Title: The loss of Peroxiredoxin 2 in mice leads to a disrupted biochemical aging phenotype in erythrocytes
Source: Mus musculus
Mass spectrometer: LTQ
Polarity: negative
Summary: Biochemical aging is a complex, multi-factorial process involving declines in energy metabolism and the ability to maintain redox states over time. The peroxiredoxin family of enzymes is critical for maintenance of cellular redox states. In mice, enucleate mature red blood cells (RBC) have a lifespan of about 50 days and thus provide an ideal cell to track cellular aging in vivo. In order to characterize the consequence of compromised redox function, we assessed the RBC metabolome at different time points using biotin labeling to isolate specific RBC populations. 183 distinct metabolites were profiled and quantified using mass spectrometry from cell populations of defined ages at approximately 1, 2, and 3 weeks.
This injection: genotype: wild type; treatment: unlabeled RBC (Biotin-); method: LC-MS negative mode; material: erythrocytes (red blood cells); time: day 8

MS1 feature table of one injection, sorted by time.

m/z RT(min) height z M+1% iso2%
246.2 4.06 1.6e3 - - -
702.4 4.06 1.5e3 - - -
728.9 4.06 1.5e3 - - -
325.0 4.07 3.3e3 - - -
327.0 4.07 2.6e3 - - -
485.6 4.07 1.8e3 - - -
456.4 4.07 1.7e3 - - -
442.4 4.07 1.5e3 - - -
398.9 4.08 2.5e3 - - -
268.2 4.08 2.2e3 - - -
484.6 4.08 1.8e3 - - -
673.2 4.08 1.6e3 - - -
675.8 4.08 1.6e3 - - -
501.8 4.08 1.4e3 - - -
587.9 4.09 5.7e3 - - -
686.3 4.09 3.0e3 - - -
293.2 4.09 2.6e3 - - -
533.8 4.09 1.5e3 - - -
426.8 4.09 1.4e3 - - -
301.9 4.09 2.9e3 - - -
532.9 4.09 1.9e3 - - -
453.9 4.09 1.8e3 - - -
406.6 4.09 1.7e3 - - -
758.1 4.09 1.6e3 - - -
251.8 4.10 1.4e3 - - -
345.5 4.10 1.4e3 - - -
468.8 4.11 2.0e3 - - -
417.3 4.12 2.6e3 - - -
264.3 4.12 2.5e3 - - -
266.2 4.12 1.9e3 - - -
302.3 4.12 1.7e3 - - -
316.5 4.12 3.6e3 - - -
286.3 4.12 2.2e3 - - -
409.0 4.12 1.8e3 - - -
345.0 4.12 1.7e3 - - -
412.6 4.12 1.6e3 - - -
436.0 4.12 1.5e3 - - -
461.0 4.12 1.5e3 - - -
439.6 4.12 1.4e3 - - -
511.8 4.12 1.4e3 - - -
342.6 4.13 3.1e3 - - -
476.5 4.13 2.1e3 1 37 -
381.4 4.13 1.9e3 - - -
391.9 4.13 1.5e3 - - -
398.4 4.13 1.5e3 - - -
399.5 4.13 1.4e3 - - -
364.2 4.14 4.2e3 - - -
327.0 4.14 3.5e3 - - -
294.1 4.14 2.4e3 - - -
462.5 4.14 2.1e3 - - -
498.7 4.14 1.9e3 - - -
441.5 4.14 1.8e3 - - -
312.5 4.15 5.3e3 - - -
396.8 4.15 1.9e3 - - -
528.3 4.15 1.7e3 - - -
316.0 4.15 1.7e3 - - -
428.9 4.15 1.4e3 - - -
362.9 4.15 1.4e3 - - -
265.2 4.15 2.2e3 - - -
414.9 4.15 1.8e3 - - -
389.2 4.15 1.4e3 - - -
341.3 4.15 1.4e3 - - -
343.0 4.16 2.1e3 - - -
423.8 4.16 1.8e3 - - -
434.9 4.16 1.8e3 - - -
492.2 4.16 1.5e3 - - -
266.8 4.17 2.9e3 - - -
329.7 4.17 2.6e3 - - -
426.0 4.17 1.9e3 - - -
483.3 4.17 1.6e3 - - -
673.2 4.18 2.6e3 - - -
329.2 4.18 2.5e3 - - -
459.6 4.18 1.7e3 - - -
384.7 4.18 1.7e3 - - -
442.5 4.18 1.6e3 - - -
577.1 4.18 1.6e3 - - -
413.7 4.18 1.5e3 - - -
310.0 4.18 1.4e3 - - -
478.4 4.18 1.4e3 - - -
427.8 4.18 1.4e3 - - -
162.1 4.18 1.1e4 - - -
502.3 4.18 2.8e3 - - -
303.3 4.18 2.4e3 - - -
503.3 4.18 2.1e3 - - -
393.6 4.18 1.7e3 - - -
450.9 4.18 1.6e3 - - -
388.8 4.18 1.5e3 - - -
357.9 4.18 1.5e3 - - -
313.2 4.19 6.4e3 - - -
546.3 4.19 1.9e3 - - -
315.5 4.19 1.9e3 - - -
455.7 4.19 1.6e3 - - -
393.1 4.19 1.5e3 - - -
405.1 4.19 1.5e3 - - -
380.1 4.19 1.5e3 - - -
300.6 4.20 2.5e3 - - -
524.8 4.20 2.2e3 1 40 -
367.1 4.20 1.6e3 - - -
504.3 4.20 1.6e3 - - -
541.9 4.20 1.5e3 - - -
